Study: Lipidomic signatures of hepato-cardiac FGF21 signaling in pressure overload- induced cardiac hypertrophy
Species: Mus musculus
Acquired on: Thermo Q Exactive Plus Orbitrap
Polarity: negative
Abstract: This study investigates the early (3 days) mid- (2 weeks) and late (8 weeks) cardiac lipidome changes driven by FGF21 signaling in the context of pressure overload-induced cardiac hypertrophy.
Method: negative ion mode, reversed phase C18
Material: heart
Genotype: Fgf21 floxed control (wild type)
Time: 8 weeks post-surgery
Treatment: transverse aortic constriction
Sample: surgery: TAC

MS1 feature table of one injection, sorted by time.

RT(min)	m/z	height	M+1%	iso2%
16.75	663.048	5.9e4	-	-
16.78	421.012	5.9e4	-	-
16.78	589.032	5.9e4	-	-
16.79	164.996	5.9e4	-	-
16.81	746.607	1.1e5	-	-
16.81	265.011	8.0e4	-	-
16.81	193.815	5.7e4	-	-
16.82	230.988	8.1e4	-	-
16.82	413.006	6.2e4	-	-
16.82	399.010	6.1e4	-	-
16.82	575.053	5.8e4	-	-
16.83	595.023	7.1e4	-	-
16.84	220.877	1.8e5	-	-
16.85	308.998	7.8e4	-	-
16.87	235.931	7.9e4	-	-
16.87	161.888	6.9e4	-	-
16.87	411.095	5.8e4	-	-
16.91	224.995	6.7e4	-	-
16.93	176.858	3.0e5	-	-
16.93	171.019	7.3e4	-	-
16.93	509.044	6.3e4	-	-
16.93	206.988	6.0e4	-	-
16.93	252.991	5.8e4	-	-
16.95	245.004	6.0e4	-	-
16.96	403.022	7.5e4	-	-
16.96	223.019	5.8e4	-	-
16.97	172.889	7.6e4	-	-
16.97	263.772	7.1e4	-	-
16.99	230.988	7.0e4	-	-
17.00	259.001	1.1e5	-	-
17.00	563.034	6.1e4	-	-
17.00	301.012	6.1e4	-	-
17.00	180.991	5.8e4	-	-
17.01	218.877	8.5e4	-	-
17.02	180.889	6.2e4	-	-
17.03	367.021	6.7e4	-	-
17.11	199.850	1.5e5	-	-
17.11	223.019	6.2e4	-	-
17.11	435.028	5.7e4	-	-
17.12	746.615	1.2e5	-	-
17.12	336.993	6.3e4	-	-
17.13	575.035	6.9e4	-	-
17.13	239.014	6.2e4	-	-
17.14	180.988	9.6e4	-	-
17.14	218.877	9.0e4	-	-
17.14	212.997	8.8e4	-	-
17.14	483.009	7.0e4	-	-
17.14	367.004	6.7e4	-	-
17.14	467.034	6.3e4	-	-
17.17	230.931	1.0e5	-	-
17.20	421.012	7.0e4	-	-
17.28	481.013	7.1e4	-	-
17.28	319.818	6.2e4	-	-
17.30	503.016	5.8e4	-	-
17.33	212.997	7.1e4	-	-
17.34	230.988	6.6e4	-	-
17.34	307.195	6.6e4	-	-
17.34	629.062	6.1e4	-	-
17.34	563.053	6.0e4	-	-
17.34	453.019	5.9e4	-	-
17.36	395.036	6.1e4	-	-
17.36	367.004	6.0e4	-	-
17.37	449.024	5.8e4	-	-
17.40	395.016	6.3e4	-	-
17.40	643.041	6.1e4	-	-
17.41	176.858	3.1e5	-	-
17.41	230.988	5.9e4	-	-
17.47	517.031	6.1e4	-	-
17.48	218.877	8.5e4	-	-
17.48	623.035	5.9e4	-	-
17.51	158.892	2.2e5	-	-
17.55	218.877	7.5e4	-	-
17.55	245.004	7.0e4	-	-
17.55	537.018	6.5e4	-	-
17.56	160.841	6.8e4	-	-
17.56	264.991	6.2e4	-	-
17.57	221.024	6.1e4	-	-
17.57	597.056	6.0e4	-	-
17.58	417.017	6.1e4	-	-
17.59	206.988	5.8e4	-	-
17.63	575.053	5.8e4	-	-
17.64	158.892	2.3e5	-	-
17.64	499.041	5.9e4	-	-
17.65	369.036	8.6e4	-	-
17.68	199.850	1.0e5	-	-
17.68	212.997	8.0e4	-	-
17.68	597.019	5.9e4	-	-
17.69	389.006	7.0e4	-	-
17.71	675.048	6.8e4	-	-
17.71	182.986	6.6e4	-	-
17.74	230.103	6.7e4	-	-
17.74	421.012	6.4e4	-	-
17.74	613.051	6.0e4	-	-
17.75	150.888	1.9e5	-	-
17.76	158.892	2.1e5	-	-
17.76	839.620	6.9e4	-	-
17.77	860.592	1.3e5	-	-
17.77	513.019	6.3e4	-	-
17.78	746.614	1.4e5	-	-
17.79	455.014	7.0e4	-	-
17.81	152.885	9.1e4	-	-
17.83	199.850	1.1e5	-	-
17.84	230.988	6.9e4	-	-
17.85	218.877	9.4e4	-	-
17.85	255.026	6.0e4	-	-
17.86	240.990	5.8e4	-	-
17.90	551.034	7.9e4	-	-
17.91	619.042	6.1e4	-	-
17.92	155.864	6.7e4	-	-
17.94	230.988	6.3e4	-	-
17.96	158.892	1.9e5	-	-
17.96	223.019	7.3e4	-	-
17.96	221.024	5.9e4	-	-
17.97	627.029	6.7e4	-	-
18.00	417.018	6.9e4	-	-
18.00	367.232	5.9e4	-	-
18.01	208.848	1.6e5	-	-
18.01	308.998	7.3e4	-	-
18.01	274.996	5.8e4	-	-
18.03	353.005	6.0e4	-	-
18.04	547.059	6.0e4	-	-
18.06	277.011	5.8e4	-	-
18.08	339.009	1.0e5	-	-
18.08	284.997	6.4e4	-	-
18.08	605.064	6.2e4	-	-
18.08	591.048	6.2e4	-	-
18.10	158.892	2.0e5	-	-
18.10	267.006	6.5e4	-	-
18.10	643.041	5.9e4	-	-
18.11	657.057	6.4e4	-	-
18.12	843.594	9.6e4	62	-
18.12	567.028	7.0e4	-	-
18.12	599.035	5.8e4	-	-
18.13	176.858	2.7e5	-	-
18.13	230.988	6.2e4	-	-
18.13	187.097	6.1e4	-	-
18.14	367.004	6.8e4	-	-
18.16	199.850	7.3e4	-	-
18.18	629.025	6.8e4	-	-
18.19	571.041	6.0e4	-	-
18.21	284.997	5.9e4	-	-
18.22	501.036	7.6e4	-	-
18.22	659.036	6.1e4	-	-
18.24	467.034	6.0e4	-	-
18.25	445.032	6.9e4	-	-
18.25	665.044	5.8e4	-	-
18.27	158.892	1.5e5	-	-
18.27	385.032	6.0e4	-	-
18.27	653.045	5.8e4	-	-
18.28	183.009	5.8e4	-	-
18.30	503.016	6.1e4	-	-
18.32	485.025	7.0e4	-	-
18.37	337.030	1.0e5	-	-
18.39	328.184	6.0e4	-	-
18.41	296.997	5.8e4	-	-
18.43	183.009	7.1e4	-	-
18.44	230.988	7.6e4	-	-
18.44	269.002	6.2e4	-	-
18.45	395.016	6.5e4	-	-
18.47	208.848	1.3e5	-	-
18.47	539.035	6.7e4	-	-
18.49	591.048	6.2e4	-	-
18.50	583.040	6.8e4	-	-
18.50	453.019	6.6e4	-	-
18.50	493.050	6.0e4	-	-
18.55	382.131	1.1e5	-	-
18.55	559.022	5.8e4	-	-
18.57	183.009	6.6e4	-	-
18.58	601.031	7.3e4	-	-
18.58	230.988	6.3e4	-	-
18.60	200.997	1.0e5	-	-
18.60	509.024	6.0e4	-	-
18.61	625.050	6.4e4	-	-
18.62	396.147	1.8e5	-	-
18.62	337.185	5.7e4	-	-
18.63	199.850	6.6e4	-	-
18.64	645.328	6.4e4	-	-
18.65	403.022	6.8e4	-	-
18.66	410.163	2.2e5	-	-
18.66	609.039	7.5e4	-	-
18.66	309.154	6.7e4	-	-
18.66	295.001	6.6e4	-	-
18.66	503.016	6.5e4	-	-
18.67	183.009	7.2e4	-	-
18.67	657.057	6.4e4	-	-
18.67	401.043	6.4e4	-	-
18.67	599.035	6.3e4	-	-
18.69	424.178	1.2e5	-	-
18.69	333.019	9.7e4	-	-
18.69	175.087	7.0e4	-	-
18.70	295.138	6.1e4	-	-
18.71	335.014	6.1e4	-	-
18.72	515.052	6.4e4	-	-
18.72	718.575	6.2e4	-	-
18.73	321.211	5.8e4	-	-
18.75	299.149	1.1e5	-	-
18.75	659.343	8.9e4	-	-
18.75	1044.858	8.6e4	-	-
18.75	673.359	7.8e4	-	-
18.75	461.044	6.3e4	-	-
